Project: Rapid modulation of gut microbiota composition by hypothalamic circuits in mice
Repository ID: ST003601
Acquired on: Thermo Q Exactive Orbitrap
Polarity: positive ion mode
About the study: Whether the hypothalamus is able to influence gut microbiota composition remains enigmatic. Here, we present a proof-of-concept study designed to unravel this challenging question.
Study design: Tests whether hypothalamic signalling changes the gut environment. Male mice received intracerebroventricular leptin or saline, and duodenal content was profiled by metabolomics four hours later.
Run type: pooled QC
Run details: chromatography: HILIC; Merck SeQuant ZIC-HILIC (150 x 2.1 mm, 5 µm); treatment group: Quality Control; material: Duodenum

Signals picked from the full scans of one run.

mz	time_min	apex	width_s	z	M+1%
95.085	0.92	2.4e5	20	-	-
279.232	0.92	2.1e5	14	-	-
354.336	0.92	1.3e5	17	-	-
128.107	0.92	1.3e5	20	-	-
152.071	0.92	1.3e5	20	-	-
198.149	0.92	4.4e4	37	-	-
121.065	0.98	6.8e5	17	-	-
139.112	0.98	6.7e5	14	-	-
102.091	0.98	6.3e5	66	-	-
251.185	0.98	5.7e5	14	-	-
99.080	0.98	3.8e5	10	-	-
194.118	0.98	2.8e5	14	-	-
200.164	0.98	1.8e5	17	-	-
240.144	0.98	1.5e5	23	-	-
294.227	0.98	1.3e5	30	-	-
284.185	0.98	1.2e5	23	-	-
239.164	0.98	1.2e5	24	-	-
186.149	0.98	1.1e5	20	-	-
196.097	0.98	1.0e5	20	-	-
206.117	0.98	8.7e4	14	-	-
304.175	0.98	8.6e4	23	-	-
223.169	0.98	8.2e4	14	-	-
184.133	0.98	8.2e4	10	-	-
216.196	0.98	8.0e4	20	-	-
182.139	0.98	7.9e4	23	-	-
389.255	0.98	7.8e4	20	-	-
142.086	0.98	7.6e4	27	-	-
175.132	0.98	7.4e4	27	-	-
115.075	0.98	6.5e4	13	-	-
97.064	0.98	6.5e4	17	-	-
158.118	0.98	5.5e4	30	-	-
408.310	0.98	5.3e4	27	-	-
60.045	1.03	9.6e5	14	-	-
84.057	1.03	8.7e5	14	-	-
256.175	1.03	7.9e5	20	-	-
83.063	1.03	7.6e5	33	-	-
210.149	1.03	7.5e5	24	-	-
83.058	1.03	7.3e5	40	-	-
239.149	1.03	5.1e5	20	-	-
300.201	1.03	4.2e5	23	-	-
110.020	1.03	3.5e5	14	-	-
261.127	1.03	3.4e5	10	-	-
83.040	1.03	3.3e5	17	-	-
182.985	1.03	3.0e5	14	-	-
344.228	1.03	2.6e5	17	-	-
208.133	1.03	2.3e5	23	-	-
154.086	1.03	2.1e5	37	-	-
83.080	1.03	2.0e5	33	-	-
520.332	1.03	1.9e5	20	-	-
126.091	1.03	1.5e5	53	-	-
226.165	1.03	1.1e5	30	-	-
209.138	1.03	1.0e5	23	-	-
285.217	1.03	8.8e4	20	-	-
165.112	1.03	6.5e4	27	-	-
172.133	1.03	6.3e4	20	-	-
564.359	1.03	5.0e4	20	-	-
306.279	1.03	3.2e4	37	-	-
181.133	1.09	7.0e4	10	-	-
876.559	1.09	3.7e4	17	-	-
136.112	1.15	2.5e5	17	-	-
201.123	1.15	2.0e5	10	-	-
215.139	1.15	1.9e5	14	-	-
192.138	1.15	1.0e5	20	-	-
144.102	1.15	7.9e4	30	-	-
192.175	1.15	5.0e4	13	-	-
126.066	1.15	3.5e4	17	-	-
222.149	1.15	3.3e4	20	-	-
137.071	1.15	2.9e4	13	-	-
420.332	1.15	2.3e4	20	-	-
126.128	1.15	2.3e4	20	-	-
88.039	1.20	9.1e5	30	-	-
88.076	1.20	4.9e5	30	-	-
114.091	1.20	3.6e5	24	-	-
150.091	1.20	1.3e5	20	-	-
296.135	1.20	5.4e4	17	-	-
85.076	1.20	5.3e4	13	-	-
85.040	1.20	3.6e4	13	-	-
178.159	1.20	3.5e4	20	-	-
69.045	1.20	3.3e4	20	-	-
206.190	1.20	2.9e4	13	-	-
593.333	1.26	9.8e5	13	-	-
244.190	1.26	6.6e5	13	-	-
102.091	1.26	3.5e5	13	-	-
516.299	1.26	3.2e5	20	1	28
71.060	1.26	2.8e5	13	-	-
123.085	1.26	2.2e5	20	-	-
226.180	1.26	2.2e5	20	-	-
268.190	1.26	1.1e5	20	-	-
108.081	1.26	7.9e4	23	-	-
112.087	1.26	5.4e4	30	-	-
111.092	1.26	4.6e4	20	-	-
92.002	1.26	4.4e4	33	-	-
166.123	1.26	3.9e4	23	-	-
164.143	1.26	3.1e4	20	-	-
122.071	1.26	3.0e4	20	-	-
136.087	1.26	3.0e4	13	-	-
158.096	1.31	6.4e5	13	-	-
196.133	1.31	3.4e5	13	-	-
228.159	1.31	2.2e5	13	-	-
180.102	1.31	1.8e5	13	-	-
